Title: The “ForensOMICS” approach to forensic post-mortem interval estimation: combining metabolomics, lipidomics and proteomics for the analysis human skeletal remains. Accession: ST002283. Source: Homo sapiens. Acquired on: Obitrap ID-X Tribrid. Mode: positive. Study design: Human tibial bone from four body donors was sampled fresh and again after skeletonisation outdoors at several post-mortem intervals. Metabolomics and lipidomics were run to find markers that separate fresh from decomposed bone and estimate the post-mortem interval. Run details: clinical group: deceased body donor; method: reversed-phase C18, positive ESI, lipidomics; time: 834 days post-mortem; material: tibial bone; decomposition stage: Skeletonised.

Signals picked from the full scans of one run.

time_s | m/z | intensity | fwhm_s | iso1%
465 | 584.581 | 8.0e5 | 5 | -
466 | 528.407 | 5.6e5 | 18 | -
466 | 484.382 | 2.6e5 | 12 | -
466 | 710.158 | 2.2e5 | 4 | -
466 | 549.452 | 7.5e5 | 5 | 46
466 | 774.601 | 4.8e5 | 8 | 50
466 | 470.853 | 1.9e5 | 30 | -
466 | 695.511 | 1.9e5 | 9 | -
467 | 668.619 | 5.7e5 | 6 | 44
467 | 465.395 | 3.5e5 | 5 | -
467 | 590.515 | 6.0e5 | 5 | 44
467 | 844.587 | 3.5e5 | 11 | -
467 | 642.515 | 2.1e5 | 9 | -
467 | 619.440 | 2.0e5 | 6 | -
467 | 705.514 | 2.0e5 | 6 | -
467 | 562.484 | 1.9e5 | 5 | -
468 | 600.556 | 1.9e5 | 4 | -
468 | 800.617 | 5.1e5 | 7 | 60
469 | 591.583 | 4.5e5 | 11 | 40
469 | 650.657 | 4.2e5 | 9 | 62
469 | 712.609 | 3.2e5 | 5 | -
469 | 636.641 | 3.1e5 | 5 | -
469 | 829.680 | 2.1e5 | 4 | -
469 | 601.562 | 1.9e5 | 4 | -
471 | 586.518 | 7.9e5 | 5 | 46
471 | 892.298 | 5.8e5 | 3 | 88
471 | 518.457 | 2.6e5 | 3 | -
471 | 888.613 | 2.1e5 | 5 | -
471 | 920.330 | 2.0e5 | 3 | 75
471 | 606.510 | 1.9e5 | 3 | -
471 | 727.528 | 1.8e5 | 12 | -
472 | 646.971 | 3.2e5 | 5 | -
472 | 724.624 | 2.2e5 | 3 | -
472 | 804.605 | 1.9e5 | 6 | -
472 | 738.624 | 1.8e5 | 3 | -
472 | 745.623 | 4.8e5 | 6 | 54
472 | 637.116 | 3.5e5 | 14 | -
473 | 469.394 | 7.1e5 | 35 | -
473 | 531.387 | 3.2e5 | 7 | -
473 | 575.413 | 2.9e5 | 15 | -
473 | 801.063 | 1.9e5 | 14 | -
474 | 605.599 | 8.2e5 | 12 | 48
474 | 619.440 | 3.4e5 | 9 | -
474 | 849.510 | 2.0e5 | 7 | -
475 | 684.493 | 4.4e5 | 6 | -
475 | 759.523 | 2.9e5 | 9 | -
475 | 688.446 | 2.7e5 | 7 | -
475 | 614.513 | 2.3e5 | 6 | -
475 | 747.407 | 4.8e5 | 5 | 77
475 | 514.422 | 2.0e5 | 11 | -
476 | 731.492 | 9.9e5 | 8 | 60
476 | 721.507 | 7.8e5 | 7 | -
476 | 622.105 | 5.4e5 | 31 | -
476 | 607.765 | 5.0e5 | 6 | -
476 | 443.336 | 5.0e5 | 5 | -
476 | 487.362 | 4.4e5 | 7 | -
476 | 675.508 | 3.5e5 | 7 | -
476 | 665.797 | 3.4e5 | 6 | -
476 | 703.230 | 2.9e5 | 7 | -
476 | 815.394 | 2.6e5 | 5 | -
476 | 694.496 | 2.6e5 | 5 | -
476 | 378.332 | 2.2e5 | 12 | -
476 | 750.522 | 7.8e5 | 7 | 47
476 | 666.598 | 5.9e5 | 6 | 51
476 | 793.065 | 5.2e5 | 4 | -
476 | 429.319 | 4.8e5 | 4 | -
476 | 488.360 | 3.7e5 | 11 | -
476 | 554.394 | 3.7e5 | 7 | -
476 | 620.438 | 3.6e5 | 7 | -
476 | 777.577 | 3.5e5 | 10 | -
476 | 658.666 | 3.5e5 | 7 | -
476 | 648.430 | 3.3e5 | 5 | -
476 | 668.296 | 3.3e5 | 7 | -
476 | 745.587 | 2.4e5 | 8 | -
476 | 473.346 | 2.4e5 | 10 | -
476 | 720.590 | 2.2e5 | 6 | -
476 | 532.441 | 2.1e5 | 5 | -
477 | 753.424 | 3.1e5 | 5 | 62
477 | 564.499 | 2.1e5 | 4 | -
477 | 701.410 | 8.2e5 | 8 | 56
477 | 642.446 | 3.6e5 | 7 | -
477 | 848.505 | 3.6e5 | 9 | -
477 | 713.854 | 3.3e5 | 7 | -
477 | 797.654 | 2.6e5 | 5 | -
479 | 519.378 | 4.7e5 | 23 | -
479 | 692.613 | 2.1e5 | 6 | -
479 | 367.337 | 2.1e5 | 11 | -
479 | 909.240 | 2.0e5 | 7 | 87
479 | 752.519 | 1.8e5 | 14 | -
479 | 663.592 | 7.5e5 | 7 | -
479 | 593.089 | 6.1e5 | 9 | -
479 | 621.771 | 6.0e5 | 5 | -
479 | 539.385 | 4.5e5 | 3 | -
479 | 627.102 | 3.4e5 | 11 | 68
479 | 779.586 | 2.9e5 | 9 | -
479 | 560.471 | 2.6e5 | 6 | -
479 | 517.372 | 2.6e5 | 8 | -
479 | 409.373 | 2.5e5 | 30 | -
479 | 624.958 | 2.5e5 | 28 | -
479 | 657.536 | 2.1e5 | 6 | -
479 | 514.422 | 2.0e5 | 18 | -
480 | 539.719 | 2.1e5 | 24 | -
480 | 646.971 | 3.2e5 | 10 | -
480 | 484.382 | 2.0e5 | 15 | -
481 | 497.531 | 2.9e5 | 6 | -
481 | 649.576 | 2.3e5 | 4 | -
481 | 713.010 | 3.5e5 | 18 | -
481 | 655.530 | 3.0e5 | 3 | -
481 | 664.596 | 2.4e5 | 6 | -
482 | 761.538 | 4.3e5 | 6 | -
482 | 557.493 | 3.6e5 | 5 | -
482 | 663.554 | 3.3e5 | 9 | -
482 | 672.651 | 3.2e5 | 5 | 47
482 | 552.536 | 2.9e5 | 5 | 49
482 | 811.678 | 2.6e5 | 6 | 50
483 | 632.614 | 4.8e5 | 7 | 50
483 | 656.532 | 3.0e5 | 23 | -
483 | 723.578 | 2.9e5 | 5 | 46
483 | 583.577 | 2.4e5 | 3 | -
483 | 448.840 | 2.0e5 | 21 | -
483 | 562.517 | 5.1e5 | 6 | 36
483 | 767.615 | 4.6e5 | 7 | -
483 | 609.594 | 3.8e5 | 5 | 51
483 | 506.437 | 2.1e5 | 5 | -
484 | 549.452 | 5.2e5 | 5 | 44
484 | 537.536 | 4.4e5 | 5 | 42
484 | 582.594 | 3.6e5 | 7 | 48
484 | 812.617 | 3.3e5 | 5 | 57
484 | 598.419 | 3.1e5 | 6 | -
484 | 738.592 | 2.0e5 | 6 | 85
484 | 608.563 | 2.0e5 | 3 | -
484 | 845.089 | 2.0e5 | 4 | -
485 | 689.648 | 2.6e5 | 5 | -
485 | 866.599 | 2.4e5 | 19 | -
485 | 504.703 | 2.2e5 | 16 | -
485 | 492.455 | 2.1e5 | 30 | -
487 | 637.116 | 2.3e5 | 13 | -
487 | 511.473 | 8.5e5 | 5 | 34
487 | 747.656 | 3.3e5 | 6 | 55
487 | 533.455 | 2.9e5 | 6 | -
487 | 695.149 | 2.5e5 | 6 | -
487 | 967.666 | 2.2e5 | 14 | 74
487 | 631.615 | 2.1e5 | 10 | -
487 | 641.539 | 2.1e5 | 13 | -
487 | 578.748 | 1.9e5 | 23 | -
487 | 510.367 | 1.9e5 | 8 | -
487 | 514.393 | 1.9e5 | 14 | -
488 | 511.509 | 2.0e5 | 3 | -
488 | 602.945 | 1.9e5 | 15 | -
488 | 568.401 | 4.0e5 | 12 | -
488 | 658.599 | 3.7e5 | 6 | 46
488 | 589.514 | 2.7e5 | 19 | -
488 | 771.554 | 1.9e5 | 12 | -
488 | 560.474 | 1.8e5 | 3 | -
489 | 559.470 | 3.1e5 | 5 | -
489 | 554.515 | 2.1e5 | 7 | -
489 | 470.853 | 2.1e5 | 13 | -
490 | 422.385 | 9.8e5 | 40 | 27
490 | 378.359 | 8.4e5 | 38 | 34
490 | 408.369 | 7.9e5 | 41 | -
490 | 491.375 | 7.2e5 | 14 | -
490 | 524.376 | 5.0e5 | 16 | -
490 | 534.388 | 4.3e5 | 19 | -
490 | 923.638 | 3.9e5 | 7 | -
490 | 690.997 | 3.8e5 | 6 | -
490 | 612.762 | 3.5e5 | 10 | -
490 | 651.122 | 3.5e5 | 13 | 124
490 | 909.623 | 2.8e5 | 6 | 82
490 | 568.479 | 2.4e5 | 11 | -
490 | 704.544 | 2.3e5 | 18 | -
490 | 727.528 | 2.2e5 | 14 | -
490 | 797.134 | 2.1e5 | 6 | -
490 | 661.489 | 1.9e5 | 6 | -
490 | 651.485 | 1.9e5 | 6 | -
490 | 1174.357 | 7.2e5 | 4 | 116
490 | 578.414 | 5.8e5 | 11 | -
490 | 574.517 | 5.7e5 | 6 | 39
490 | 993.750 | 5.2e5 | 17 | -
490 | 865.596 | 4.7e5 | 4 | 94
490 | 888.112 | 4.3e5 | 8 | -
490 | 665.797 | 3.9e5 | 9 | 95
490 | 480.391 | 3.5e5 | 23 | -
490 | 713.671 | 3.4e5 | 5 | 69
490 | 467.415 | 3.0e5 | 35 | -
490 | 511.441 | 2.9e5 | 16 | -
490 | 392.375 | 2.8e5 | 17 | -
490 | 805.574 | 2.7e5 | 10 | -
490 | 695.482 | 2.7e5 | 4 | -
490 | 525.044 | 2.4e5 | 15 | -
490 | 843.675 | 2.3e5 | 8 | -
490 | 453.363 | 2.3e5 | 18 | -
490 | 568.442 | 2.3e5 | 9 | -
490 | 718.025 | 2.1e5 | 6 | -
490 | 642.113 | 2.1e5 | 18 | -
490 | 931.636 | 2.1e5 | 4 | 82
490 | 1126.832 | 2.0e5 | 15 | -
490 | 792.598 | 1.9e5 | 13 | -
492 | 735.661 | 2.0e5 | 6 | -
493 | 842.671 | 3.0e5 | 10 | -
493 | 787.661 | 3.4e5 | 6 | -
493 | 562.517 | 2.9e5 | 4 | -
493 | 705.514 | 2.2e5 | 19 | -
493 | 745.588 | 2.0e5 | 23 | -
494 | 504.368 | 1.9e5 | 4 | -
495 | 602.443 | 6.8e5 | 12 | -
495 | 443.337 | 1.8e5 | 15 | -
495 | 608.562 | 9.5e5 | 6 | 43
495 | 632.614 | 4.1e5 | 5 | 56
495 | 783.654 | 3.3e5 | 4 | -
495 | 764.641 | 2.8e5 | 10 | -
495 | 754.620 | 2.6e5 | 6 | -
495 | 580.530 | 2.1e5 | 6 | -
495 | 550.921 | 2.0e5 | 10 | -
495 | 469.864 | 1.9e5 | 49 | -
495 | 761.582 | 1.9e5 | 11 | -
496 | 492.866 | 2.1e5 | 43 | -
497 | 782.651 | 7.2e5 | 5 | -
497 | 563.504 | 4.5e5 | 7 | 47
497 | 781.621 | 3.1e5 | 5 | -
497 | 680.807 | 2.4e5 | 20 | -
497 | 856.651 | 2.2e5 | 5 | -
497 | 441.299 | 2.2e5 | 22 | -
500 | 566.551 | 4.5e5 | 7 | 38
500 | 833.648 | 4.4e5 | 7 | 38
500 | 598.629 | 4.4e5 | 5 | 38
501 | 384.297 | 2.3e5 | 50 | -
502 | 814.632 | 4.6e5 | 6 | 55
502 | 674.502 | 2.6e5 | 3 | -
502 | 807.635 | 1.9e5 | 6 | -
502 | 793.566 | 1.8e5 | 6 | -
502 | 367.337 | 2.0e5 | 6 | -
502 | 790.656 | 1.8e5 | 11 | -
503 | 602.515 | 4.5e5 | 5 | -
503 | 690.531 | 4.2e5 | 6 | 40
503 | 726.639 | 2.4e5 | 7 | -
504 | 369.353 | 6.7e5 | 5 | -
504 | 491.877 | 5.6e5 | 3 | -
504 | 603.518 | 3.3e5 | 4 | -
504 | 525.044 | 2.0e5 | 33 | -
504 | 695.482 | 1.8e5 | 9 | -
504 | 656.788 | 1.8e5 | 9 | -
505 | 436.400 | 4.0e5 | 10 | -
505 | 524.416 | 2.9e5 | 5 | -
505 | 693.614 | 2.8e5 | 6 | 63
505 | 497.389 | 2.4e5 | 76 | -
505 | 539.719 | 2.3e5 | 3 | 51
505 | 510.367 | 2.2e5 | 21 | -
505 | 990.180 | 2.0e5 | 18 | -
505 | 574.484 | 1.9e5 | 4 | -
505 | 969.317 | 2.0e5 | 5 | -
506 | 966.317 | 4.2e5 | 5 | 87
506 | 656.455 | 1.9e5 | 6 | -
508 | 744.709 | 3.3e5 | 3 | 46
508 | 721.633 | 2.9e5 | 5 | -
508 | 716.677 | 2.8e5 | 5 | -
509 | 536.404 | 3.6e5 | 8 | -
509 | 492.364 | 3.6e5 | 14 | -
509 | 484.381 | 2.3e5 | 3 | -
509 | 510.034 | 2.3e5 | 10 | -
509 | 656.788 | 2.1e5 | 7 | -
509 | 730.656 | 2.1e5 | 5 | -
509 | 627.771 | 2.0e5 | 5 | -
509 | 504.703 | 1.9e5 | 4 | -
509 | 758.687 | 5.4e5 | 5 | 55
510 | 550.921 | 1.9e5 | 17 | -
512 | 607.614 | 9.8e5 | 5 | 50
512 | 745.654 | 7.7e5 | 12 | -
512 | 721.575 | 6.5e5 | 13 | 49
512 | 652.672 | 4.6e5 | 5 | 57
512 | 369.353 | 4.6e5 | 9 | 32
512 | 666.640 | 3.5e5 | 5 | -
512 | 598.490 | 2.6e5 | 14 | -
512 | 782.650 | 2.5e5 | 3 | -
512 | 983.259 | 2.3e5 | 6 | 82
512 | 982.258 | 1.9e5 | 7 | -
512 | 638.656 | 2.2e5 | 4 | -
512 | 780.635 | 2.0e5 | 8 | -
513 | 593.599 | 3.5e5 | 4 | -
513 | 610.541 | 2.8e5 | 4 | -
513 | 909.623 | 2.4e5 | 13 | -
513 | 531.387 | 1.9e5 | 13 | -
514 | 843.588 | 7.3e5 | 7 | 63
514 | 611.609 | 6.9e5 | 5 | 45
514 | 696.651 | 6.3e5 | 4 | 48
514 | 761.654 | 5.3e5 | 4 | 58
514 | 676.480 | 3.7e5 | 4 | 55
514 | 923.639 | 3.7e5 | 9 | 67
514 | 654.652 | 3.5e5 | 4 | 41
514 | 598.087 | 3.3e5 | 6 | -
514 | 808.667 | 2.8e5 | 9 | 50
514 | 610.589 | 2.8e5 | 5 | -
514 | 1154.077 | 2.6e5 | 4 | 85
514 | 742.634 | 2.4e5 | 5 | -
514 | 583.577 | 2.3e5 | 3 | -
514 | 604.507 | 2.2e5 | 6 | -
514 | 642.515 | 2.1e5 | 17 | -
514 | 968.167 | 2.0e5 | 31 | -
514 | 514.376 | 1.9e5 | 27 | -
515 | 583.745 | 2.1e5 | 17 | -
516 | 636.557 | 4.1e5 | 6 | 55
517 | 717.623 | 6.8e5 | 12 | -
517 | 831.695 | 4.1e5 | 5 | -
517 | 628.588 | 3.4e5 | 4 | 41
517 | 746.658 | 2.2e5 | 13 | -
519 | 718.627 | 2.4e5 | 13 | -
520 | 614.548 | 3.4e5 | 6 | -
520 | 618.583 | 3.2e5 | 6 | 51
520 | 574.556 | 3.6e5 | 5 | 48
520 | 633.630 | 3.1e5 | 5 | 45
520 | 1009.745 | 2.8e5 | 19 | -
520 | 921.691 | 2.6e5 | 28 | -
520 | 698.666 | 2.6e5 | 3 | -
520 | 612.505 | 2.3e5 | 35 | -
520 | 572.934 | 2.2e5 | 33 | -
520 | 641.778 | 2.1e5 | 17 | 109
520 | 779.050 | 1.9e5 | 16 | -
520 | 680.807 | 1.9e5 | 4 | -
520 | 745.588 | 1.8e5 | 8 | -
521 | 945.652 | 3.2e5 | 10 | -
521 | 582.546 | 2.4e5 | 5 | -
521 | 602.945 | 2.3e5 | 14 | -
521 | 651.485 | 2.1e5 | 6 | -
521 | 678.688 | 1.9e5 | 6 | -
521 | 712.646 | 1.9e5 | 3 | -
521 | 569.070 | 2.1e5 | 14 | -
522 | 1082.805 | 2.1e5 | 16 | -
523 | 694.629 | 6.2e5 | 5 | 39
523 | 644.598 | 3.4e5 | 8 | 42
523 | 537.536 | 2.1e5 | 36 | -
523 | 485.357 | 2.0e5 | 9 | -
524 | 832.688 | 7.4e5 | 5 | 54
524 | 801.674 | 1.9e5 | 6 | -
525 | 802.632 | 9.5e5 | 6 | 48
526 | 677.606 | 6.1e5 | 4 | 45
526 | 583.076 | 4.5e5 | 26 | 91
526 | 524.709 | 4.1e5 | 3 | -
526 | 612.427 | 4.0e5 | 4 | -
526 | 672.650 | 3.7e5 | 4 | -
526 | 422.349 | 3.5e5 | 20 | -
526 | 786.601 | 3.1e5 | 4 | 57
526 | 748.624 | 2.5e5 | 4 | 48
526 | 608.098 | 2.2e5 | 11 | -
526 | 578.515 | 7.7e5 | 4 | 43
526 | 525.561 | 7.5e5 | 4 | 27
526 | 655.624 | 3.0e5 | 5 | 52
526 | 778.656 | 2.5e5 | 11 | -
526 | 489.540 | 2.5e5 | 4 | -
526 | 504.368 | 2.2e5 | 20 | -
527 | 550.483 | 4.5e5 | 4 | 32
527 | 660.645 | 4.3e5 | 4 | 58
527 | 691.585 | 3.5e5 | 4 | 39
527 | 946.655 | 2.1e5 | 16 | -
527 | 686.630 | 2.0e5 | 3 | -
528 | 646.600 | 3.6e5 | 5 | -
528 | 613.096 | 1.9e5 | 14 | -
529 | 469.499 | 2.9e5 | 4 | -
529 | 564.073 | 2.8e5 | 12 | -
529 | 796.666 | 2.8e5 | 6 | -
529 | 519.712 | 2.5e5 | 11 | -
529 | 786.718 | 2.1e5 | 3 | -
529 | 642.582 | 3.0e5 | 5 | 56
529 | 687.637 | 1.9e5 | 5 | 71
529 | 967.664 | 1.9e5 | 15 | -
530 | 600.536 | 8.7e5 | 5 | 46
530 | 1185.850 | 2.5e5 | 7 | -
530 | 444.333 | 1.9e5 | 46 | -
530 | 740.640 | 3.3e5 | 6 | 54
530 | 627.437 | 2.4e5 | 11 | -
530 | 572.504 | 2.2e5 | 4 | -
531 | 802.678 | 2.4e5 | 5 | -
531 | 510.367 | 2.1e5 | 15 | -
532 | 721.575 | 2.4e5 | 6 | -
532 | 972.735 | 7.1e5 | 6 | 77
532 | 565.567 | 7.0e5 | 4 | 35
532 | 369.353 | 5.8e5 | 6 | -
533 | 586.520 | 8.7e5 | 6 | 36
533 | 738.625 | 5.1e5 | 10 | 53
533 | 558.489 | 2.7e5 | 5 | -
534 | 547.509 | 4.9e5 | 6 | -
534 | 609.483 | 1.8e5 | 3 | -
534 | 641.778 | 1.9e5 | 11 | -
535 | 728.641 | 8.6e5 | 5 | 43
535 | 946.719 | 5.6e5 | 5 | 58
535 | 521.494 | 4.4e5 | 6 | 51
535 | 556.531 | 3.2e5 | 5 | 40
535 | 619.441 | 1.8e5 | 14 | -
535 | 583.468 | 1.8e5 | 4 | -
536 | 700.609 | 3.3e5 | 3 | 46
536 | 1041.337 | 2.8e5 | 5 | 89
536 | 1040.336 | 2.4e5 | 4 | -
537 | 816.694 | 6.3e5 | 6 | -
537 | 724.625 | 5.5e5 | 6 | 54
537 | 794.681 | 2.4e5 | 11 | -
537 | 852.728 | 1.9e5 | 7 | -
537 | 837.673 | 1.8e5 | 4 | -
537 | 770.598 | 1.8e5 | 8 | -
538 | 580.567 | 4.2e5 | 5 | 46
538 | 608.562 | 2.1e5 | 15 | -
538 | 726.639 | 6.7e5 | 8 | 33
538 | 846.703 | 5.2e5 | 5 | 50
